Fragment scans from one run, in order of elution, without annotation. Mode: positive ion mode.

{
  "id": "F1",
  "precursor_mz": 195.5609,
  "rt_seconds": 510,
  "mz": [161.037,170.042,193.057,174.975,179.044,184.055,192.983,171.008,150.024,144.015,153.019,152.028,160.061,162.037],
  "intensity": [1000,866,544,259,169,144,131,109,103,100,100,97,94,94]
}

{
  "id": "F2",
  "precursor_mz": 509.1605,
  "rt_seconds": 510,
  "mz": [281.078,299.092,269.076,251.075,282.082,496.799,402.848,195.057,268.010,401.375,459.835,428.819,272.072,435.851],
  "intensity": [1000,300,292,288,187,157,135,124,120,120,112,109,101,101]
}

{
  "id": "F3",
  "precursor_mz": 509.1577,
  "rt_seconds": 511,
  "mz": [281.082,299.090,251.071,266.079,272.069,282.081,265.094,269.072,506.874,507.178,313.154,338.861,409.823,229.086],
  "intensity": [1000,802,341,224,220,220,190,177,172,159,151,147,142,138]
}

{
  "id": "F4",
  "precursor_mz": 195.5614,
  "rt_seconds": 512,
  "mz": [170.043,161.035,193.058,179.045,129.066,174.973,128.062,155.089,184.178,142.044,184.060,133.968,182.011,170.020],
  "intensity": [1000,462,279,237,88,86,69,66,66,59,55,54,54,50]
}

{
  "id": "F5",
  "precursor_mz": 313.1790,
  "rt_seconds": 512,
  "mz": [189.058,300.899,257.109,311.114,229.088,161.061,293.024,145.063,304.953,147.045,195.052,267.103,171.113,133.060],
  "intensity": [1000,340,315,302,270,264,258,252,245,208,201,201,195,189]
}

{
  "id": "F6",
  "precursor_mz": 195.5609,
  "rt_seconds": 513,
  "mz": [161.036,170.041,193.060,182.053,179.048,174.967,156.959,139.057,166.859,144.953,140.011,146.033,172.965,182.999],
  "intensity": [1000,771,575,413,362,173,157,150,142,126,122,122,118,118]
}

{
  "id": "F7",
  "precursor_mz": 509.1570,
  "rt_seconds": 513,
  "mz": [281.082,251.068,299.090,432.938,282.086,281.213,507.167,213.020,374.967,269.079,251.246,265.082,175.032,346.324],
  "intensity": [1000,385,287,206,198,186,166,150,150,146,142,142,138,138]
}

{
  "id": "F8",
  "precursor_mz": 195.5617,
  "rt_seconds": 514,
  "mz": [193.056,170.043,161.037,179.048,184.053,174.985,191.052,182.048,150.147,152.035,171.048,124.033,112.015,139.042],
  "intensity": [1000,763,648,435,384,181,158,98,79,79,79,77,73,68]
}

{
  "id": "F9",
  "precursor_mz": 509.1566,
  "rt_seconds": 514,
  "mz": [281.081,251.070,299.091,250.868,339.033,370.894,265.080,388.897,371.113,418.020,452.783,217.082,227.204,246.898],
  "intensity": [1000,479,313,82,80,68,65,63,57,57,57,55,55,55]
}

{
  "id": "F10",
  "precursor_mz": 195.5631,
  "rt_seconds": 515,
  "mz": [170.044,179.047,161.036,182.053,193.058,184.055,135.044,166.993,161.194,142.046,147.018,171.015,181.779,171.047],
  "intensity": [1000,400,388,367,358,263,107,95,93,88,88,86,84,74]
}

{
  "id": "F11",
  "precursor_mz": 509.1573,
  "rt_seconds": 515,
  "mz": [281.079,299.099,251.071,300.099,498.321,450.344,281.028,407.020,369.391,472.503,81.067,378.144,265.084,449.234],
  "intensity": [1000,237,201,149,123,120,114,114,107,107,104,104,91,91]
}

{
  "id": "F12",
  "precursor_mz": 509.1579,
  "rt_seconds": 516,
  "mz": [281.079,282.081,341.937,507.177,371.119,251.063,256.870,317.200,197.022,490.473,270.101,405.106,471.906,501.695],
  "intensity": [1000,240,192,188,174,171,122,118,115,115,112,112,112,112]
}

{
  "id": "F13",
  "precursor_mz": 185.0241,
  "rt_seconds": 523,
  "mz": [170.044,161.039,182.050,179.038,170.169,135.996,174.973,176.071,181.954,155.067,160.977,125.071,124.034,143.958],
  "intensity": [1000,833,492,239,178,167,152,147,147,142,127,117,112,107]
}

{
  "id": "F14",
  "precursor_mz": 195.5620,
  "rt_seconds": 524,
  "mz": [161.037,170.042,193.058,152.030,173.045,174.976,179.048,135.045,119.084,129.071,185.047,175.046,153.004,133.040],
  "intensity": [1000,654,622,313,248,224,191,183,171,150,146,138,134,130]
}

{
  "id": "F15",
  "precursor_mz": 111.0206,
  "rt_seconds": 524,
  "mz": [96.010,106.017,97.010,97.031,100.009,99.012,83.050],
  "intensity": [1000,922,826,696,296,226,217]
}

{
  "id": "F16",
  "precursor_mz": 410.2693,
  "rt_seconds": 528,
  "mz": [410.273,121.028,180.067,388.897,248.131,163.066,259.112,381.867,164.069,134.991,178.934,342.221,230.938,383.333],
  "intensity": [1000,670,243,128,101,99,81,73,71,69,67,67,65,61]
}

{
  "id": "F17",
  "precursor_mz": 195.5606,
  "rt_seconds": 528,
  "mz": [170.042,161.037,193.058,179.047,152.031,182.051,171.040,152.176,129.023,194.037,113.938,174.969,186.999,192.979],
  "intensity": [1000,830,689,548,408,358,214,114,107,107,100,100,97,87]
}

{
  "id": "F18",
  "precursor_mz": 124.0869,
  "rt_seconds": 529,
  "mz": [124.087,111.028],
  "intensity": [1000,74]
}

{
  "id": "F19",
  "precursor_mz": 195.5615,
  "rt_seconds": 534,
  "mz": [170.042,179.048,161.034,193.060,174.975,184.176,167.135,155.089,116.012,110.868,134.020,171.032,135.044,114.136],
  "intensity": [1000,776,603,328,182,166,143,139,135,131,127,116,108,104]
}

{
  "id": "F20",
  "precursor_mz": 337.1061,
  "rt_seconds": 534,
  "mz": [337.104,265.084,306.069,249.942,310.903,178.014,195.053,253.118,175.037,229.086,123.088,161.125,325.394,328.404],
  "intensity": [1000,136,136,128,128,123,119,107,103,103,99,99,99,99]
}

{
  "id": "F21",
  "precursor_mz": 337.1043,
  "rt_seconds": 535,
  "mz": [337.101,299.006,251.065,233.898,222.769,234.164,133.085,95.086,296.082,150.990,295.912,142.989,218.985,300.899],
  "intensity": [1000,134,130,121,117,117,105,100,96,92,88,84,84,84]
}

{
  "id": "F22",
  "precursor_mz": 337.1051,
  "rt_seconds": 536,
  "mz": [337.109,219.035,99.989,178.032,244.172,292.897,119.087,161.138,331.924,299.938,114.952,215.877,219.170,244.071],
  "intensity": [1000,125,114,114,103,100,96,96,96,92,81,81,81,81]
}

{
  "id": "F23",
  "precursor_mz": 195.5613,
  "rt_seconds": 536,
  "mz": [193.058,170.043,179.049,161.038,173.047,174.973,182.053,182.077,170.971,184.078,135.045,175.053,143.023,147.022],
  "intensity": [1000,579,534,402,286,225,209,141,125,125,116,116,109,109]
}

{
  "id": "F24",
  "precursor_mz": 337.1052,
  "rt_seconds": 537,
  "mz": [337.103,335.197,229.084,335.153,202.003,154.995,203.184,321.208,140.984,195.048,233.870,303.088,258.961],
  "intensity": [1000,138,122,122,97,94,78,63,60,56,53,53,44]
}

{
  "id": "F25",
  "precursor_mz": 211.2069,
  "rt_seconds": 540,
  "mz": [185.052,176.044,158.031,208.063,188.059,147.938,178.104,200.064,199.059,130.844,167.040,194.051,133.088,82.944],
  "intensity": [1000,991,478,381,319,310,301,301,283,274,274,248,221,203]
}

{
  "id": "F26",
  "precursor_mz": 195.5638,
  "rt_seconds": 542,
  "mz": [170.044,193.059,161.036,179.047,152.030,182.052,155.090,174.974,180.952,157.068,184.056,184.205,185.062,163.040],
  "intensity": [1000,816,427,237,167,151,113,109,97,95,95,87,82,76]
}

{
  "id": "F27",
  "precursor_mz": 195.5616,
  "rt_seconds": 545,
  "mz": [170.044,161.038,193.056,179.048,143.026,184.054,191.058,182.052,157.065,174.977,146.000,128.062,184.158,141.039],
  "intensity": [1000,706,636,524,211,208,169,160,153,153,141,118,115,109]
}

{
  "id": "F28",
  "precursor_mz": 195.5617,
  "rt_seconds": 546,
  "mz": [170.042,193.056,161.037,179.045,182.049,174.974,184.058,152.029,155.058,135.046,162.045,154.970,171.045,116.967],
  "intensity": [1000,875,835,493,450,416,359,234,221,212,143,130,121,113]
}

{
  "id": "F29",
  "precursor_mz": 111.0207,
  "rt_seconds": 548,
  "mz": [96.009,106.015,97.009,87.003,83.997,106.032,88.003,97.103,100.946,107.867],
  "intensity": [1000,857,743,314,305,286,248,200,190,133]
}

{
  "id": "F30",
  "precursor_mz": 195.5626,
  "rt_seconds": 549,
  "mz": [170.044,161.036,193.058,182.054,174.973,152.031,179.039,173.051,169.037,162.031,170.952,135.045,133.045,156.967],
  "intensity": [1000,533,414,365,312,207,185,119,116,99,94,91,88,83]
}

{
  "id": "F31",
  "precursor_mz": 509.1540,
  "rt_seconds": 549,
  "mz": [281.080,299.092,269.079,251.077,424.842,300.088,478.833,389.846,437.825,383.361,380.104,267.101,384.982,280.135],
  "intensity": [1000,509,443,264,260,198,175,170,151,146,137,132,132,127]
}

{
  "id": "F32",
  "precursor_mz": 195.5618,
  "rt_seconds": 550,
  "mz": [170.040,161.037,184.059,173.045,179.050,182.051,152.033,193.060,174.977,160.053,123.115,143.030,155.085,165.073],
  "intensity": [1000,971,357,236,221,168,112,112,91,89,86,83,83,83]
}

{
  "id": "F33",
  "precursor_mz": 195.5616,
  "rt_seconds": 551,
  "mz": [161.037,170.043,135.043,179.047,193.060,174.973,152.029,147.039,124.035,157.064,143.030,161.005,179.970,152.001],
  "intensity": [1000,610,360,339,280,242,225,212,186,178,169,153,144,136]
}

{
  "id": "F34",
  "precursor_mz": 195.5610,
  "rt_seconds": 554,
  "mz": [170.043,161.037,193.058,179.048,152.031,105.033,182.048,135.042,183.833,181.120,184.048,161.186,136.054,154.069],
  "intensity": [1000,630,536,311,220,177,173,146,142,126,122,118,110,110]
}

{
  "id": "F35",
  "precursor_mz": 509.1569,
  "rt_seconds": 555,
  "mz": [281.079,251.070,299.087,252.074,319.056,460.285,280.133,300.020,505.818,249.764,187.045,229.090,506.654,488.444],
  "intensity": [1000,648,338,300,203,190,186,152,152,141,138,131,128,121]
}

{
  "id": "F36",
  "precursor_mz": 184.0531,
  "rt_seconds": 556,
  "mz": [170.042,161.038,179.051,152.032,159.966,161.958,84.960,133.950,131.972,172.060,140.011,143.999,182.048,97.967],
  "intensity": [1000,562,495,255,250,175,170,160,146,146,141,137,137,127]
}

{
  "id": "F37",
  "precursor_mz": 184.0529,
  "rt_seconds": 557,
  "mz": [159.967,179.047,141.962,180.018,161.043,152.031,177.049,137.941,173.038,180.992,112.947,132.960,143.961,151.019],
  "intensity": [1000,814,628,543,514,486,486,471,457,443,371,357,357,357]
}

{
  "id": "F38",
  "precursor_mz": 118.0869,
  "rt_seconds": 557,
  "mz": [118.087,90.057],
  "intensity": [1000,159]
}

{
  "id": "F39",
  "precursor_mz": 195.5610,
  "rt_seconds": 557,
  "mz": [179.048,170.042,161.040,193.057,152.032,135.044,184.059,152.201,164.016,128.049,191.052,161.193,182.061,184.908],
  "intensity": [1000,978,661,445,361,242,194,145,137,132,132,115,110,101]
}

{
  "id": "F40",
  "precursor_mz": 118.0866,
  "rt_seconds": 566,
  "mz": [118.087,94.945],
  "intensity": [1000,47]
}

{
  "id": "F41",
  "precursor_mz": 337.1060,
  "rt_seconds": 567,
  "mz": [337.109,229.086,320.888,231.935,195.056,333.140,222.898,170.121,171.113,279.891,163.154,148.013,296.084,324.112],
  "intensity": [1000,170,133,129,125,121,110,99,99,99,95,87,87,87]
}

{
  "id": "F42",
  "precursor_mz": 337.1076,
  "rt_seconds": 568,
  "mz": [337.105,233.080,150.974,308.928,317.692,296.112,197.092,309.900,326.923,85.061,158.967,308.177,162.920,194.862],
  "intensity": [1000,139,135,131,131,127,107,107,107,102,98,98,94,94]
}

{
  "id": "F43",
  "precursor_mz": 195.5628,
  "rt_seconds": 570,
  "mz": [170.041,193.058,161.039,173.048,179.046,184.062,191.058,143.022,174.964,182.050,187.007,152.029,155.054,119.083],
  "intensity": [1000,789,749,598,558,522,477,271,226,221,161,156,156,146]
}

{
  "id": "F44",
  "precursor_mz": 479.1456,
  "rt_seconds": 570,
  "mz": [251.069,269.081,438.538,229.080,269.051,252.072,251.028,272.197,298.007,367.164,417.950,363.098,248.195,359.333],
  "intensity": [1000,212,112,99,82,80,76,76,73,73,69,67,65,65]
}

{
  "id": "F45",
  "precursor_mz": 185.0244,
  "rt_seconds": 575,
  "mz": [179.047,170.042,182.047,161.035,84.958,143.993,181.946,140.036,165.067,159.092,161.969,114.961,145.956,162.947],
  "intensity": [1000,541,224,215,207,187,159,134,114,106,106,94,89,85]
}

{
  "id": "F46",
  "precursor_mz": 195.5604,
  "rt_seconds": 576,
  "mz": [161.036,170.040,179.049,174.975,193.065,135.041,172.988,152.032,128.063,169.048,133.042,147.024,132.963,155.080],
  "intensity": [1000,935,636,545,506,370,286,273,221,221,162,162,156,156]
}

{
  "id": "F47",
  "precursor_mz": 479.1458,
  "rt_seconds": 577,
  "mz": [251.069,269.079,292.097,432.812,476.674,252.074,465.075,305.167,267.072,362.353,265.082,339.020,420.470,252.993],
  "intensity": [1000,243,112,93,85,79,77,71,67,67,59,57,57,53]
}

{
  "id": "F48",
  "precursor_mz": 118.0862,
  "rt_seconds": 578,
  "mz": [118.088,76.927,94.941,91.057,106.970],
  "intensity": [1000,71,56,51,27]
}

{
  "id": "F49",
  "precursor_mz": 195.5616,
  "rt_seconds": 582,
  "mz": [170.042,179.050,152.031,174.973,193.053,182.053,161.038,191.057,160.090,159.095,156.964,141.025,139.113,170.198],
  "intensity": [1000,645,605,568,452,355,262,185,133,129,121,117,101,101]
}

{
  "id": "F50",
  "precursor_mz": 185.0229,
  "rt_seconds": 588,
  "mz": [182.050,170.042,117.981,179.044,161.038,179.978,143.953,142.049,161.093,171.039,170.021,161.966,115.048,142.981],
  "intensity": [1000,667,651,576,455,303,258,250,227,227,220,212,197,189]
}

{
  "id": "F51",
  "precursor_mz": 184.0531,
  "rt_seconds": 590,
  "mz": [170.041,143.960,179.048,116.975,152.033,142.986,175.050,161.043,131.001,178.057,176.045,124.114,161.952,119.959],
  "intensity": [1000,444,391,318,265,238,225,219,212,212,172,166,166,152]
}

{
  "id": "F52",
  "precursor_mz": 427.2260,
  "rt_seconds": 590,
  "mz": [427.223,213.065,409.293,133.985,247.846,125.005,389.743,367.894,368.839,368.872,294.361,336.330,340.392,398.871],
  "intensity": [1000,179,167,158,150,141,141,132,128,128,124,124,115,115]
}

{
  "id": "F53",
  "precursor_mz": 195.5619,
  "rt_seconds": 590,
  "mz": [170.043,161.037,182.050,193.059,179.045,184.087,183.079,165.018,136.122,192.984,164.995,126.969,174.900,193.020],
  "intensity": [1000,293,225,160,147,116,109,106,92,89,85,78,72,72]
}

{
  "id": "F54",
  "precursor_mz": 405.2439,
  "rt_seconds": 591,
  "mz": [405.244,255.102,189.056,203.070,131.049,269.116,215.075,269.089,81.068,281.124,295.137,229.091,190.057,187.041],
  "intensity": [1000,945,787,393,294,294,243,235,202,202,195,169,162,154]
}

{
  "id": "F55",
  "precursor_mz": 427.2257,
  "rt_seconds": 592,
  "mz": [427.222,352.871,259.116,161.133,361.072,384.837,420.969,304.114,379.202,366.880,285.357,344.838,389.851,374.325],
  "intensity": [1000,180,151,139,131,127,122,118,118,114,110,110,106,102]
}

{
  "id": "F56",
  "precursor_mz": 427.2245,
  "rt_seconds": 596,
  "mz": [427.227,379.072,266.074,324.244,343.651,300.898,383.387,402.075,304.967,359.867,386.018,228.066,279.924,345.815],
  "intensity": [1000,172,109,107,104,102,102,86,83,81,76,73,65,65]
}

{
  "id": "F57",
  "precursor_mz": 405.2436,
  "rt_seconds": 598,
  "mz": [255.101,189.052,269.118,405.243,229.086,281.121,203.070,243.102,283.137,131.051,163.149,256.107,199.041,270.125],
  "intensity": [1000,747,507,470,305,232,209,205,201,187,184,179,149,124]
}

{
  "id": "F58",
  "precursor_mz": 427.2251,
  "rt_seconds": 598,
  "mz": [427.227,317.913,402.982,265.074,288.920,185.061,314.103,302.881,226.879,363.893,383.831,393.190,416.121,133.973],
  "intensity": [1000,108,108,77,68,64,62,58,56,56,56,56,54,52]
}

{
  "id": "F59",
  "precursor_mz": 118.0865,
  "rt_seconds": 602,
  "mz": [118.086,76.926],
  "intensity": [1000,26]
}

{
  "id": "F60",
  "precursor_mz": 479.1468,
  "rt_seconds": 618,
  "mz": [251.067,334.812,252.063,269.067,436.984,374.959,214.060,186.035,229.077,288.884,285.049,308.909,334.759,387.105],
  "intensity": [1000,199,175,146,141,126,117,112,112,112,107,107,107,107]
}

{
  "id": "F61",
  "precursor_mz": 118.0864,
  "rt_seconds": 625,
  "mz": [118.086,98.019],
  "intensity": [1000,77]
}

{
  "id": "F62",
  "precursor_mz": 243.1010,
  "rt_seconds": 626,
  "mz": [243.104,189.057,201.051,131.050,173.060,187.044,133.975,117.056,165.075,240.931,116.973,159.043,210.924,177.055],
  "intensity": [1000,739,515,357,268,184,165,140,125,121,118,99,99,96]
}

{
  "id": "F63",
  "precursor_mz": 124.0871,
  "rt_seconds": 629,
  "mz": [124.086,115.960],
  "intensity": [1000,18]
}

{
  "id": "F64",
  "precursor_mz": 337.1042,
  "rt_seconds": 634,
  "mz": [337.102,229.081,326.190,310.841,315.122,232.807,173.072,290.857,236.117,275.111,311.871,113.060,331.211,290.015],
  "intensity": [1000,163,149,136,136,127,122,122,113,109,109,100,91,86]
}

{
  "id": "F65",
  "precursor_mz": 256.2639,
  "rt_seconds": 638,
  "mz": [256.267,229.045,205.052,189.055,193.047,221.151,208.889,243.078,227.066,234.939,220.135,128.000,233.910,115.964],
  "intensity": [1000,697,596,550,550,495,486,477,404,358,321,266,266,257]
}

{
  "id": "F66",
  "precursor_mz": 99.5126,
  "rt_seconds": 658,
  "mz": [97.012,99.513,90.524,97.510],
  "intensity": [1000,606,175,153]
}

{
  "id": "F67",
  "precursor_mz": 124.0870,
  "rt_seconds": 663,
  "mz": [124.087,120.973],
  "intensity": [1000,13]
}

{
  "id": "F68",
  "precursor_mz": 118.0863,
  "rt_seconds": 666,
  "mz": [118.087,76.933],
  "intensity": [1000,71]
}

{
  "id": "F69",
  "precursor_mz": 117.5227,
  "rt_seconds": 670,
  "mz": [100.040,95.942],
  "intensity": [1000,961]
}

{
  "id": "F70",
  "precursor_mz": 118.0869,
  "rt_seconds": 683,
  "mz": [118.087,94.944],
  "intensity": [1000,61]
}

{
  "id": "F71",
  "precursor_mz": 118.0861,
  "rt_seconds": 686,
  "mz": [118.088,94.941,90.970,76.935],
  "intensity": [1000,111,70,57]
}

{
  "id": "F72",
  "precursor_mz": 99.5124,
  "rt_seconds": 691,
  "mz": [97.010],
  "intensity": [1000]
}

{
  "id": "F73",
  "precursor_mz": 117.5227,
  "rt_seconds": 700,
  "mz": [111.948],
  "intensity": [1000]
}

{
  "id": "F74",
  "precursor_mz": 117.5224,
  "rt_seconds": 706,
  "mz": [106.521,98.958,96.509],
  "intensity": [1000,862,793]
}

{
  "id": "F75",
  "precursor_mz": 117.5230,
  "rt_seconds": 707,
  "mz": [104.942,94.944,102.945,114.948],
  "intensity": [1000,903,774,613]
}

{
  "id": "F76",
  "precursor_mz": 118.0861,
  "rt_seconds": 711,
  "mz": [118.086,75.935],
  "intensity": [1000,36]
}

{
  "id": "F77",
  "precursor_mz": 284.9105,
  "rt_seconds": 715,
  "mz": [261.902,279.903,230.874,220.869,228.894,210.882,203.880,243.886,194.973,263.891,283.254,116.973,280.902,281.900],
  "intensity": [1000,444,286,244,209,192,184,167,162,162,150,145,141,128]
}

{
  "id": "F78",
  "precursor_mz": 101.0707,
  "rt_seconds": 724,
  "mz": [101.070,98.008],
  "intensity": [1000,169]
}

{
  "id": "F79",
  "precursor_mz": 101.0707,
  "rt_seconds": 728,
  "mz": [101.071,98.006],
  "intensity": [1000,185]
}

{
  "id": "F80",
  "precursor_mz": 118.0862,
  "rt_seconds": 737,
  "mz": [118.087,94.941],
  "intensity": [1000,82]
}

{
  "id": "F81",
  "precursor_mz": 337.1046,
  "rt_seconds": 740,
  "mz": [337.107,329.901,318.745,111.122,167.119,181.877,333.102,208.911,254.873,329.182,190.908,200.865,229.036,100.915],
  "intensity": [1000,130,110,100,100,97,83,70,67,67,63,63,63,60]
}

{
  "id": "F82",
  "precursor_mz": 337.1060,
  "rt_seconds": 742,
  "mz": [337.108,179.070,184.888,293.868,168.040,296.342,308.867,196.872,190.884,254.845,244.883,332.888,249.254,199.887],
  "intensity": [1000,114,110,110,105,105,101,84,80,76,68,59,55,51]
}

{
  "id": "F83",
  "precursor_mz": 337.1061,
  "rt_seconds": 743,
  "mz": [337.104,160.913,128.106,95.060,221.147,278.126,308.910,155.088,203.056,243.049,289.858,290.869,190.904,163.919],
  "intensity": [1000,134,125,113,113,113,113,105,97,97,93,93,89,85]
}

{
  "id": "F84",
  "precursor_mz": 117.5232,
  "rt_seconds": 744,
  "mz": [98.006],
  "intensity": [1000]
}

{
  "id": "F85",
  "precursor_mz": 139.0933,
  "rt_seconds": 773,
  "mz": [139.093,118.970,80.946,109.026,121.028,99.077,110.060,125.973],
  "intensity": [1000,160,118,108,104,90,80,66]
}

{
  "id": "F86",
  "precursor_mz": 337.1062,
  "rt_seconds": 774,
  "mz": [337.109,270.851,311.878,110.072,224.055,304.221,140.072,289.860,262.848,288.977,290.861,296.326,325.114,335.143],
  "intensity": [1000,144,113,100,81,81,66,66,60,56,56,56,56,53]
}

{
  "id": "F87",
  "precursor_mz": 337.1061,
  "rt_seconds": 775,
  "mz": [337.102,97.959,299.130,315.854,160.915,150.092,282.117,289.213,162.885,293.868,199.116,219.917,334.658],
  "intensity": [1000,135,115,84,77,74,74,74,71,57,54,54,54]
}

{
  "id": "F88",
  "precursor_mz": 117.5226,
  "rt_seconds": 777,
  "mz": [112.951,76.039,104.940],
  "intensity": [1000,613,355]
}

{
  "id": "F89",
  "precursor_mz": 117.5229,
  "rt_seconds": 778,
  "mz": [115.966],
  "intensity": [1000]
}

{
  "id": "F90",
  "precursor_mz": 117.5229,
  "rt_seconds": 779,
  "mz": [94.935],
  "intensity": [1000]
}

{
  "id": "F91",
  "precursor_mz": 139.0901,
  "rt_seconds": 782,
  "mz": [139.093,116.968,122.079,98.054,117.958,80.951,118.972,110.071,117.975],
  "intensity": [1000,349,235,195,175,161,148,128,107]
}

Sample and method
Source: Citrus sinensis
Instrument: maXis 4G
Study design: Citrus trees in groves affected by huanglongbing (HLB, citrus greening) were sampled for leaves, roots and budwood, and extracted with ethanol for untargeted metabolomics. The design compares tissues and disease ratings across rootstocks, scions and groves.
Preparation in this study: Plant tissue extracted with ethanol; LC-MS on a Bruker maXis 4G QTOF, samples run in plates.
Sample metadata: material: Roots; hlb disease rating: 3; health: Non-Survivor; genotype: rootstock: Sour Orange; strain: Parson Brown
Study: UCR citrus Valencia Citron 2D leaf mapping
